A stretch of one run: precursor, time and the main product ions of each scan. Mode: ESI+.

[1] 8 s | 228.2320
81.0710: 34, 113.9649: 81, 114.9675: 19, 115.9643: 558, 131.9757: 26,
132.9917: 28, 133.9764: 259, 167.1792: 20, 228.2320: 999

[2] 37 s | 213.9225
84.9611: 999, 88.0769: 434, 95.0864: 193, 103.8946: 162, 107.0511: 196,
113.9653: 270, 149.9413: 248, 157.0277: 788, 190.9892: 302, 192.9491: 210,
194.9511: 273, 201.9249: 269, 204.9374: 234, 213.9256: 935

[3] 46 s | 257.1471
140.0681: 999, 141.0732: 61, 194.9450: 32, 197.8937: 87, 215.9035: 33,
234.9557: 94, 253.8849: 115

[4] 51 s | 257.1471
140.0700: 999, 141.0738: 62, 197.8928: 51, 215.9042: 35, 234.9521: 104,
253.8855: 80

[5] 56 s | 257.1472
140.0682: 999, 141.0735: 65, 215.9035: 48, 217.9616: 45, 234.9520: 125,
253.8849: 75, 257.1478: 138

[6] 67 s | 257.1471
140.0682: 999, 141.0732: 67, 194.9452: 43, 197.8933: 61, 217.9627: 66,
234.9556: 130, 253.8853: 58, 257.1471: 111

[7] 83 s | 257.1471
84.9608: 39, 140.0681: 999, 141.0734: 75, 194.9457: 33, 197.8931: 38,
215.9036: 38, 217.9622: 69, 234.9565: 112

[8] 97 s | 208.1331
84.9604: 441, 86.0612: 88, 105.0711: 46, 121.0666: 46, 143.9987: 230,
149.0599: 937, 150.0667: 169, 174.9877: 171, 176.9820: 52, 177.0570: 84,
184.9692: 806, 185.9285: 270, 185.9709: 62, 186.9371: 80, 186.9680: 81,
192.1046: 217, 203.9382: 999, 208.1363: 885

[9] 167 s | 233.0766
84.9610: 102, 88.0226: 100, 99.9883: 299, 113.9649: 103, 117.9990: 295,
118.0871: 57, 131.9754: 80, 140.8322: 41, 188.9697: 62, 193.9332: 238,
206.9809: 95, 210.9536: 77, 211.9443: 109, 229.9973: 48, 233.0763: 999

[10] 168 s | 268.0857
95.0867: 31, 105.0347: 91, 181.1027: 36, 209.0510: 36, 216.8927: 37,
227.0587: 430, 234.9040: 37, 244.8897: 131, 245.0475: 68, 245.0693: 999,
246.0763: 102, 263.0799: 593, 264.0860: 46

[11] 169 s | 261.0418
84.9612: 73, 90.9779: 247, 149.0153: 51, 149.0253: 314, 150.0275: 50,
157.0189: 105, 175.0276: 999, 193.0412: 578, 198.0469: 317, 216.0579: 53,
237.9110: 107

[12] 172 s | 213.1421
81.0711: 27, 83.0229: 27, 84.9610: 107, 88.0771: 175, 91.0557: 112,
95.0867: 32, 129.0478: 190, 131.0286: 49, 145.0430: 272, 149.9405: 212,
158.9303: 27, 164.9864: 27, 169.0280: 29, 176.9391: 29, 195.1344: 168,
197.1137: 35, 204.9358: 26, 213.1449: 999

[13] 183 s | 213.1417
83.0227: 21, 84.9608: 32, 88.0770: 73, 91.0555: 17, 108.9067: 19,
113.0185: 17, 129.0480: 186, 131.0288: 25, 131.0844: 16, 131.9314: 34,
145.0427: 265, 149.9423: 128, 176.9398: 34, 179.1011: 32, 195.1310: 150,
197.1136: 66, 204.9353: 16, 213.1416: 999

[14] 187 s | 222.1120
93.0712: 89, 113.9639: 663, 114.9495: 90, 119.0493: 226, 131.9743: 292,
132.9603: 99, 137.9660: 96, 141.9586: 665, 155.9746: 787, 156.9823: 337,
159.9491: 94, 159.9692: 999, 163.0411: 130, 165.0569: 185, 174.9952: 129,
177.9563: 512, 178.1227: 240, 200.9723: 928

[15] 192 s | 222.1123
93.0714: 121, 113.9639: 966, 119.0494: 306, 131.9743: 408, 137.9659: 105,
141.9586: 847, 155.9747: 852, 156.9823: 323, 159.9488: 102, 159.9690: 999,
163.0414: 101, 165.0545: 191, 174.9933: 164, 177.9563: 557, 178.1225: 237,
199.9995: 92, 200.9754: 874, 222.1159: 691

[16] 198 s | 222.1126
93.0715: 112, 113.9639: 824, 119.0494: 241, 131.9744: 284, 132.9605: 87,
137.9660: 112, 141.9586: 780, 155.9768: 734, 156.9825: 290, 159.9714: 999,
163.0412: 117, 165.0547: 174, 174.9934: 145, 177.9564: 562, 178.1253: 254,
182.9642: 93, 200.9723: 836, 222.1159: 572

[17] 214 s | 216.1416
81.0714: 27, 92.0537: 87, 119.0871: 28, 151.9388: 37, 157.0261: 246,
173.0823: 47, 176.1490: 125, 177.1518: 30, 180.1193: 28, 186.8736: 28,
190.1299: 30, 194.9431: 289, 212.9529: 52, 216.1413: 999

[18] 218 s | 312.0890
78.0154: 40, 84.9609: 56, 124.0883: 39, 148.0883: 86, 174.9028: 69,
192.9123: 51, 215.0376: 124, 220.9069: 126, 238.9198: 86, 239.1536: 49,
248.9008: 336, 253.0540: 82, 266.9160: 366, 271.0668: 258, 271.1690: 60,
289.0732: 999, 290.0794: 97, 307.0895: 87

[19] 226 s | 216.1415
80.9491: 36, 92.0541: 106, 97.9035: 21, 102.0689: 18, 111.8801: 18,
157.0259: 220, 162.1886: 22, 173.0834: 25, 176.1490: 129, 194.9305: 30,
194.9433: 143, 200.1312: 24, 216.1413: 999

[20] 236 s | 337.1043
79.0463: 45, 126.8520: 61, 140.0698: 73, 149.0721: 124, 209.8624: 65,
296.1530: 86, 337.1045: 999

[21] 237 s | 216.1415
80.9491: 55, 92.0532: 133, 97.0993: 16, 130.0331: 22, 132.0485: 16,
151.9396: 22, 157.0260: 137, 173.0838: 20, 176.1468: 123, 177.1521: 19,
194.9437: 106, 199.2226: 17, 216.1415: 999

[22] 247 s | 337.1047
93.9626: 54, 149.0730: 237, 152.1256: 58, 296.1545: 92, 337.1039: 999

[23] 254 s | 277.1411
80.9490: 210, 90.9777: 121, 109.1019: 52, 144.0524: 46, 149.0233: 999,
163.0774: 52, 169.9357: 60, 213.9220: 475, 219.0600: 68, 231.9358: 90,
233.0845: 58, 235.1751: 66

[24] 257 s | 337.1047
149.0615: 53, 149.0729: 304, 296.1533: 112, 297.0516: 56, 337.1044: 999

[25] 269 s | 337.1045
95.0874: 60, 137.9859: 50, 149.0721: 165, 189.8517: 48, 296.1541: 71,
296.2582: 90, 337.1046: 999

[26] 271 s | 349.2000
82.0759: 47, 87.9213: 55, 90.9780: 231, 190.7767: 60, 305.2136: 63,
349.1991: 999

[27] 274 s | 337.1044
126.8382: 46, 149.0732: 214, 284.0114: 57, 296.1537: 165, 337.1046: 999

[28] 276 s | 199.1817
88.9690: 149, 90.9490: 63, 100.0761: 201, 106.9934: 59, 114.9733: 60,
125.0028: 167, 125.9611: 133, 128.9509: 999, 135.9453: 331, 146.9613: 821,
153.9559: 299, 155.9769: 66, 158.0032: 81, 158.9613: 362, 176.0134: 82,
176.9717: 218, 177.9588: 73, 199.1809: 279

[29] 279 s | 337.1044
140.0696: 58, 149.0727: 109, 195.8747: 50, 296.1528: 100, 337.1045: 999

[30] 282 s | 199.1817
83.0869: 56, 88.9689: 163, 100.0761: 232, 106.9935: 74, 107.9507: 93,
114.9729: 61, 125.0026: 155, 125.9609: 128, 128.9508: 999, 131.9758: 82,
135.9453: 358, 146.9612: 830, 153.9558: 292, 155.9771: 65, 158.0052: 80,
158.9614: 445, 176.9743: 204, 199.1806: 376

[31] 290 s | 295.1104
80.9489: 77, 85.0296: 42, 90.9781: 615, 95.0865: 66, 137.0613: 45,
158.9639: 259, 165.0380: 69, 213.1149: 54, 221.1190: 77, 232.9310: 152,
249.0821: 435, 250.0844: 52, 250.9424: 147, 254.0888: 146, 254.1432: 67,
267.0914: 97, 272.0941: 999, 273.1011: 139

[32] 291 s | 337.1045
89.9382: 58, 113.0978: 87, 149.0730: 230, 209.1566: 229, 249.0802: 61,
272.0972: 108, 273.1015: 102, 296.1539: 80, 337.1042: 999

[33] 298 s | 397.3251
96.9995: 30, 147.0665: 45, 257.8905: 30, 296.3009: 57, 335.8879: 36,
379.3134: 999, 380.3158: 369, 381.3225: 33, 397.3250: 381

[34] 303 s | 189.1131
105.9643: 67, 107.0620: 683, 108.0647: 31, 116.9678: 125, 119.0867: 46,
133.1024: 34, 139.9839: 183, 147.0822: 32, 148.0869: 787, 149.0234: 272,
149.0919: 56, 154.9710: 30, 165.9843: 35, 166.9831: 50, 167.9650: 64,
167.9794: 347, 171.1184: 30, 189.1159: 999

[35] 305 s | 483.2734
80.0108: 31, 110.9628: 28, 140.0700: 126, 359.3560: 34, 483.2715: 999

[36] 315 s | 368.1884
95.0868: 90, 101.0723: 183, 189.0075: 73, 281.1215: 57, 299.1337: 75,
305.2160: 80, 307.1354: 371, 309.1512: 999, 310.1599: 228, 321.2452: 59,
327.0819: 86, 327.1659: 873, 327.1979: 434, 328.1695: 271, 328.2013: 74,
329.2107: 62, 344.1669: 83, 345.1642: 255

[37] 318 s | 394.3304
89.0611: 21, 149.0246: 30, 150.0281: 39, 151.0301: 37, 287.2029: 31,
321.7548: 20, 331.1849: 23, 334.7154: 20, 335.1712: 61, 349.2377: 22,
353.1789: 34, 355.1917: 35, 365.0405: 18, 394.3293: 999

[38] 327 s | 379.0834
89.0611: 128, 100.1134: 64, 105.0347: 57, 149.0233: 483, 204.9612: 155,
222.9687: 311, 238.9672: 153, 248.9510: 122, 266.9582: 999, 267.9663: 147,
291.1301: 165, 314.1438: 97, 323.0260: 102, 335.0979: 52, 337.1875: 180,
338.1888: 105, 355.1974: 102, 357.1770: 179

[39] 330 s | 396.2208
121.0664: 45, 189.0055: 89, 307.1358: 59, 309.1506: 216, 310.1593: 48,
327.1615: 185, 328.1651: 51, 333.1569: 50, 335.1665: 320, 336.1687: 93,
337.1820: 999, 338.1853: 254, 353.1753: 55, 355.1925: 760, 356.1960: 219,
372.1978: 39, 373.1896: 122, 379.3147: 51

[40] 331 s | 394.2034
309.1511: 94, 327.1609: 94, 329.1831: 36, 335.1729: 76, 337.1820: 245,
349.2339: 48, 351.1611: 142, 352.1712: 32, 353.1758: 352, 354.1877: 105,
355.1926: 211, 369.1714: 75, 371.1876: 999, 372.1908: 270, 373.1976: 78

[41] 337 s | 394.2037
89.0602: 296, 133.0861: 174, 195.1229: 300, 309.1560: 123, 327.1667: 116,
329.1772: 232, 331.1848: 135, 333.1565: 137, 335.1664: 576, 336.1700: 137,
347.1945: 123, 349.2402: 190, 351.1681: 126, 353.1766: 999, 354.1792: 301,
355.1880: 150, 371.1878: 876, 372.1909: 235

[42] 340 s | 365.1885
173.0112: 69, 174.9901: 72, 189.0056: 102, 279.1039: 134, 281.1200: 247,
283.1400: 79, 297.1144: 67, 299.1302: 294, 301.1458: 940, 302.1486: 209,
303.1463: 164, 319.1564: 999, 320.1590: 200, 321.1572: 157, 324.1620: 78,
337.1675: 115, 339.1670: 59, 342.1727: 78

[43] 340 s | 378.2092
81.0711: 35, 83.0868: 31, 85.1025: 48, 89.0611: 34, 95.0860: 68,
329.1821: 40, 332.2982: 42, 333.1566: 81, 335.1666: 362, 336.1766: 105,
337.1820: 999, 338.1849: 294, 339.1873: 68, 353.1777: 104, 355.1926: 792,
356.1952: 227, 357.2053: 64, 369.2139: 36

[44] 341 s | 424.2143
333.1505: 61, 335.1664: 345, 336.1684: 87, 337.1820: 999, 338.1852: 263,
339.1861: 39, 353.1771: 76, 355.1927: 916, 356.1958: 250, 378.2103: 41

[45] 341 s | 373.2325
81.0712: 38, 90.9771: 622, 327.1914: 49, 327.2269: 999, 328.2301: 240,
329.2482: 59

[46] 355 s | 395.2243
116.9734: 277, 145.0175: 203, 158.9969: 218, 173.0109: 583, 174.9902: 705,
177.0078: 415, 189.0059: 564, 303.2340: 223, 313.1731: 288, 330.1868: 297,
331.1783: 999, 333.1789: 281, 349.1942: 893, 349.2407: 849, 350.1971: 199,
350.2453: 217, 351.1916: 233, 367.2037: 178

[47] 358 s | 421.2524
85.0772: 70, 89.0613: 151, 110.0725: 60, 174.9917: 50, 189.0079: 141,
195.1256: 153, 335.1734: 222, 337.1893: 150, 339.2048: 176, 353.1808: 54,
355.1990: 175, 357.2085: 999, 358.2114: 303, 359.2153: 187, 375.2257: 401,
376.2257: 96, 377.2271: 124, 393.2341: 53

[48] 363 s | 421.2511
174.9899: 67, 177.0055: 60, 189.0055: 105, 335.1662: 174, 336.1698: 54,
337.1821: 213, 338.1850: 57, 339.1975: 155, 341.2048: 56, 353.1768: 58,
355.1925: 215, 356.2029: 59, 357.2083: 999, 358.2114: 274, 359.2095: 184,
375.2184: 498, 376.2219: 129, 377.2202: 111

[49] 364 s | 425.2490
118.9675: 361, 118.9817: 216, 160.9908: 271, 175.0086: 467, 176.9855: 679,
179.0010: 483, 189.0244: 324, 191.0009: 831, 193.0196: 210, 205.0169: 336,
337.1873: 239, 343.2018: 278, 360.2189: 266, 361.2040: 999, 362.2079: 334,
379.2141: 652, 380.2238: 209, 397.2334: 251

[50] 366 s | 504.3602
85.0777: 66, 162.9644: 55, 235.0513: 389, 279.9770: 60, 291.1136: 515,
292.1208: 85, 300.6929: 59, 347.1764: 999, 348.1868: 333, 386.8691: 58,
403.2469: 336, 404.2491: 89, 459.3109: 320, 504.3638: 73

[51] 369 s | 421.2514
173.0105: 63, 174.9904: 78, 177.0083: 55, 189.0056: 114, 335.1725: 217,
337.1819: 184, 338.1847: 67, 339.1974: 140, 341.1982: 73, 353.1773: 81,
355.1921: 228, 356.2048: 56, 357.2082: 999, 358.2115: 287, 359.2094: 172,
375.2188: 504, 376.2215: 149, 377.2207: 128

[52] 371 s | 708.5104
89.0610: 56, 128.0834: 186, 327.0825: 56, 383.1472: 169, 384.1508: 49,
439.2030: 426, 440.2055: 241, 495.2655: 999, 496.2682: 451, 497.2821: 128,
551.3278: 493, 552.3334: 218, 607.3914: 492, 608.3917: 272, 609.4047: 56,
663.4531: 396, 664.4564: 321, 665.4680: 62

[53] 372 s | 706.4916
89.0607: 74, 126.1036: 34, 128.0832: 108, 133.0872: 31, 291.2354: 31,
327.0810: 39, 383.1404: 285, 384.1482: 67, 439.2032: 636, 440.2145: 123,
495.2654: 999, 496.2676: 248, 551.3284: 501, 552.3345: 142, 607.3915: 449,
608.3933: 148, 663.4547: 478, 664.4562: 203

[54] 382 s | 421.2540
85.0773: 85, 89.0610: 85, 95.0869: 80, 110.0727: 68, 112.0885: 68,
177.0081: 69, 189.0086: 225, 335.1729: 343, 337.1860: 88, 339.2020: 193,
353.1841: 72, 355.1963: 122, 357.2084: 999, 358.2204: 256, 359.2157: 328,
375.2185: 534, 376.2259: 108, 377.2254: 204

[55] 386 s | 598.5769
81.0712: 46, 85.1026: 48, 95.0860: 76, 297.2469: 55, 297.2785: 999,
298.2818: 205, 325.2748: 45, 325.3097: 865, 326.3133: 229

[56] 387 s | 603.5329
83.9123: 47, 86.8892: 52, 87.0454: 103, 110.0727: 114, 124.0766: 50,
177.1302: 214, 207.1045: 116, 263.1689: 222, 336.8823: 50, 347.7168: 55,
397.3578: 55, 409.3777: 53, 522.4112: 55, 545.2641: 58, 603.5316: 999

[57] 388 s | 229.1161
106.0415: 104, 110.0718: 107, 120.0574: 58, 122.0731: 85, 130.9670: 96,
146.0731: 67, 147.0684: 326, 147.0808: 122, 148.0887: 116, 149.0841: 147,
161.0844: 67, 163.0999: 77, 165.0107: 75, 165.9646: 64, 187.0979: 346,
188.1083: 999, 189.1137: 163, 190.1115: 84

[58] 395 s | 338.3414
81.0713: 177, 83.0866: 166, 95.0865: 138, 97.1025: 183, 109.1026: 82,
110.0722: 63, 111.0822: 54, 111.1184: 78, 121.1026: 68, 122.0733: 52,
137.0838: 52, 149.1342: 52, 150.0797: 49, 151.0995: 63, 298.3703: 48,
303.3084: 78, 321.3192: 103, 338.3406: 999

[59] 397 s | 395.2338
85.0775: 115, 110.0723: 128, 112.0879: 118, 116.9734: 175, 145.0170: 128,
173.0127: 505, 174.9923: 436, 189.0084: 538, 203.0225: 155, 247.7947: 115,
303.2316: 185, 331.1839: 999, 333.1772: 202, 346.3749: 104, 349.1945: 504,
349.2414: 995, 350.1992: 108, 350.2428: 231

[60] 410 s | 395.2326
85.0773: 105, 110.0724: 138, 112.0882: 111, 116.9857: 103, 158.9965: 113,
173.0131: 329, 174.9921: 401, 177.0076: 146, 187.0268: 112, 189.0054: 528,
191.0230: 103, 303.2344: 305, 313.1710: 117, 331.1780: 622, 333.1736: 210,
349.1936: 402, 349.2411: 999, 350.1989: 125

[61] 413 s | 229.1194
81.0460: 60, 95.0618: 59, 106.0402: 102, 110.0719: 101, 122.0730: 59,
147.0683: 359, 147.0807: 161, 148.0753: 66, 148.0886: 114, 149.0841: 112,
161.0845: 73, 165.0106: 56, 165.9629: 88, 173.0846: 55, 187.0977: 314,
188.1082: 999, 189.1131: 172, 190.1084: 88

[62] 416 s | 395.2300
85.0772: 170, 131.0016: 170, 145.0174: 151, 173.0131: 233, 174.9927: 703,
176.9898: 169, 177.0078: 657, 189.0062: 698, 191.0238: 203, 203.0232: 213,
303.2342: 388, 313.1724: 182, 331.1768: 873, 333.1788: 516, 349.1944: 918,
349.2405: 999, 350.2393: 142, 367.2054: 227

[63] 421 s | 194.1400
85.0766: 543, 97.0765: 478, 109.0763: 350, 110.0716: 780, 111.0919: 799,
112.0873: 936, 122.0714: 305, 124.0871: 322, 136.0869: 999, 137.1092: 270,
138.1026: 323, 149.0821: 679, 150.0663: 327, 151.0997: 416, 152.1203: 302,
153.1132: 677, 177.1134: 734, 194.1428: 846

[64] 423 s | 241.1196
93.0462: 111, 114.9578: 109, 120.0571: 106, 122.0730: 112, 131.9758: 109,
159.0665: 263, 160.0755: 98, 161.0821: 829, 173.0847: 148, 175.1000: 102,
178.9624: 363, 179.0930: 266, 200.0958: 494, 201.1018: 177, 202.1089: 999,
214.1115: 106, 220.1193: 698, 241.1201: 425

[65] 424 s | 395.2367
110.0724: 73, 112.0882: 75, 116.9733: 125, 158.9965: 61, 173.0132: 154,
174.9923: 220, 175.0075: 62, 177.0076: 137, 189.0083: 204, 303.2345: 146,
313.1730: 59, 331.1768: 309, 332.1860: 65, 333.1797: 140, 349.1946: 267,
349.2414: 376, 350.2439: 65, 395.2401: 999

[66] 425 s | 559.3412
95.0496: 55, 127.0216: 72, 128.9229: 63, 149.0980: 49, 183.0860: 39,
204.9573: 82, 222.9647: 739, 223.9671: 62, 224.9650: 33, 261.0205: 38,
278.9836: 31, 279.0271: 999, 280.0300: 132, 281.0300: 53, 335.0959: 163,
336.0993: 40

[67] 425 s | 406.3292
85.0774: 75, 111.0926: 57, 151.0994: 74, 165.9905: 53, 360.3221: 582,
361.3340: 247, 406.3278: 999

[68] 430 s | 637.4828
177.1284: 76, 191.1090: 130, 233.1900: 691, 234.1970: 120, 237.1157: 161,
293.1558: 87, 295.1696: 259, 349.2160: 228, 350.2252: 62, 377.2153: 90,
395.2242: 82, 405.3072: 138, 433.2807: 174, 451.2902: 127, 563.4073: 260,
619.4717: 999, 620.4761: 522, 621.4831: 91

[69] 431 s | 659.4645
87.0452: 7, 115.0774: 7, 175.1348: 7, 419.2549: 59, 420.2631: 23,
491.2874: 40, 633.5911: 9, 659.4641: 999

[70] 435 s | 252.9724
87.0455: 73, 95.0870: 78, 97.0775: 78, 109.1022: 37, 110.0724: 68,
111.0931: 36, 115.9657: 999, 117.9597: 250, 133.9765: 335, 135.9716: 70,
197.1193: 40, 212.0944: 127, 213.0918: 101, 224.0942: 69, 229.9609: 215,
231.9556: 77, 247.9683: 155, 249.9652: 39

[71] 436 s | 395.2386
112.0885: 27, 116.9735: 87, 158.9966: 38, 173.0129: 101, 174.9924: 111,
189.0084: 149, 191.0231: 33, 303.2329: 65, 313.1690: 57, 331.1779: 175,
333.1780: 62, 349.1942: 161, 349.2411: 323, 350.1995: 30, 350.2442: 74,
351.1884: 38, 367.2052: 74, 395.2403: 999

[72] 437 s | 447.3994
82.9898: 999, 85.1018: 370, 110.0726: 193, 145.0657: 46, 149.0242: 50,
201.1292: 160, 273.1525: 55, 319.1597: 71

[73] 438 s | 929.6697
84.8969: 32, 127.0120: 29, 330.0558: 33, 392.9498: 37, 809.3681: 40,
929.6719: 999

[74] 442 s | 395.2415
116.9732: 28, 135.0695: 29, 158.9968: 40, 173.0132: 104, 174.9925: 119,
177.0079: 92, 187.0282: 28, 189.0054: 148, 209.0847: 35, 303.2343: 130,
331.1837: 129, 333.1775: 83, 349.1938: 161, 349.2410: 387, 350.2437: 120,
351.1897: 40, 367.2021: 29, 395.2401: 999

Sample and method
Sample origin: Homo sapiens
Mass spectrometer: Q Exactive
Preparation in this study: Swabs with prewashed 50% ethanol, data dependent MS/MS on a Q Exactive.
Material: skin or object surface swab
Extract: 50% ethanol swab
Title: MS Group 4 Person 4.1 through 4.4
Accession: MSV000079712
